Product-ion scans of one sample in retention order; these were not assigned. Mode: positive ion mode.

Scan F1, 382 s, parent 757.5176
BEGIN PEAKS
	mass=95.0567, ab=63
	mass=109.0748, ab=43
	mass=154.9893, ab=47
	mass=184.0529, ab=332
	mass=245.2104, ab=56
	mass=263.2229, ab=181
	mass=337.2641, ab=100
	mass=338.2648, ab=37
	mass=575.5018, ab=88
	mass=576.5096, ab=47
	mass=599.5023, ab=999
	mass=600.5077, ab=433
	mass=601.5126, ab=112
	mass=621.4872, ab=60
END PEAKS

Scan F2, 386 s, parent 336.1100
BEGIN PEAKS
	mass=184.9620, ab=54
	mass=308.0776, ab=113
	mass=336.1093, ab=999
END PEAKS

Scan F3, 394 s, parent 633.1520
BEGIN PEAKS
	mass=81.0402, ab=11
	mass=95.0566, ab=10
	mass=149.0249, ab=11
	mass=190.9821, ab=13
	mass=225.0437, ab=11
	mass=284.9967, ab=10
	mass=286.9915, ab=14
	mass=295.0859, ab=10
	mass=299.0507, ab=10
	mass=355.0587, ab=22
	mass=357.0617, ab=42
	mass=374.0922, ab=11
	mass=631.4638, ab=21
	mass=633.1501, ab=999
END PEAKS

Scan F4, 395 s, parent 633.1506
BEGIN PEAKS
	mass=223.0462, ab=9
	mass=224.0484, ab=9
	mass=225.0263, ab=12
	mass=266.9871, ab=11
	mass=299.0478, ab=12
	mass=300.0596, ab=10
	mass=301.0508, ab=17
	mass=355.0602, ab=15
	mass=356.0659, ab=23
	mass=357.0630, ab=39
	mass=358.0624, ab=10
	mass=361.0202, ab=9
	mass=373.0862, ab=14
	mass=633.1499, ab=999
END PEAKS

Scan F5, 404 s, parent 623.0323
BEGIN PEAKS
	mass=289.9291, ab=48
	mass=291.9246, ab=47
	mass=331.9425, ab=81
	mass=351.9506, ab=79
	mass=393.9658, ab=179
	mass=413.9686, ab=104
	mass=415.9651, ab=136
	mass=455.9810, ab=146
	mass=475.9895, ab=147
	mass=477.9847, ab=325
	mass=540.0032, ab=899
	mass=541.0059, ab=77
	mass=558.0137, ab=292
	mass=623.0309, ab=999
END PEAKS

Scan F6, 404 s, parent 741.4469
BEGIN PEAKS
	mass=95.0572, ab=43
	mass=123.0899, ab=34
	mass=124.9119, ab=37
	mass=142.9232, ab=66
	mass=163.9857, ab=40
	mass=306.2661, ab=36
	mass=337.2669, ab=51
	mass=461.1976, ab=425
	mass=462.2057, ab=78
	mass=599.5018, ab=459
	mass=600.5032, ab=143
	mass=601.5168, ab=59
	mass=603.5258, ab=52
	mass=741.4459, ab=999
END PEAKS

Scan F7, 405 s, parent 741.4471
BEGIN PEAKS
	mass=120.9409, ab=48
	mass=124.9116, ab=64
	mass=142.9261, ab=40
	mass=163.9863, ab=86
	mass=263.2235, ab=55
	mass=461.1991, ab=433
	mass=462.2015, ab=121
	mass=561.4861, ab=38
	mass=575.5027, ab=54
	mass=599.5036, ab=409
	mass=600.5062, ab=215
	mass=601.5122, ab=85
	mass=738.5009, ab=59
	mass=741.4459, ab=999
END PEAKS

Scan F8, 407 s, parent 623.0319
BEGIN PEAKS
	mass=331.9423, ab=85
	mass=351.9494, ab=82
	mass=353.9448, ab=42
	mass=393.9643, ab=153
	mass=413.9741, ab=79
	mass=415.9673, ab=108
	mass=455.9807, ab=146
	mass=475.9890, ab=148
	mass=477.9847, ab=332
	mass=540.0043, ab=935
	mass=541.0060, ab=103
	mass=558.0178, ab=238
	mass=623.0319, ab=999
END PEAKS

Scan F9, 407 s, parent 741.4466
BEGIN PEAKS
	mass=120.9393, ab=105
	mass=163.9864, ab=303
	mass=461.1988, ab=400
	mass=462.2029, ab=148
	mass=575.5023, ab=194
	mass=576.5091, ab=84
	mass=597.4830, ab=182
	mass=598.4877, ab=129
	mass=599.5017, ab=555
	mass=600.5078, ab=150
	mass=695.4648, ab=103
	mass=738.5053, ab=193
	mass=739.5110, ab=105
	mass=741.4462, ab=999
END PEAKS

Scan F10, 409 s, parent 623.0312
BEGIN PEAKS
	mass=331.9414, ab=91
	mass=351.9503, ab=78
	mass=353.9444, ab=40
	mass=393.9640, ab=149
	mass=413.9689, ab=80
	mass=415.9659, ab=109
	mass=455.9827, ab=120
	mass=457.9751, ab=42
	mass=475.9889, ab=143
	mass=477.9849, ab=249
	mass=540.0038, ab=758
	mass=541.0070, ab=82
	mass=558.0162, ab=209
	mass=623.0327, ab=999
END PEAKS

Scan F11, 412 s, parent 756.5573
BEGIN PEAKS
	mass=95.0568, ab=31
	mass=184.0532, ab=999
	mass=185.0573, ab=67
	mass=263.2212, ab=67
	mass=337.2632, ab=50
	mass=575.5030, ab=51
	mass=599.5038, ab=485
	mass=600.5069, ab=152
	mass=601.5111, ab=42
	mass=756.5578, ab=82
END PEAKS

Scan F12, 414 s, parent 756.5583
BEGIN PEAKS
	mass=95.0563, ab=32
	mass=154.9876, ab=31
	mass=184.0532, ab=999
	mass=185.0562, ab=53
	mass=263.2235, ab=55
	mass=337.2601, ab=40
	mass=575.5032, ab=52
	mass=599.5029, ab=505
	mass=600.5042, ab=202
	mass=601.5121, ab=42
	mass=756.5565, ab=88
END PEAKS

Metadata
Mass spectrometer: impact HD
Sample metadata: run type: pooled QC
Study: Mount Pisgah Mushrooms 2019 Samples
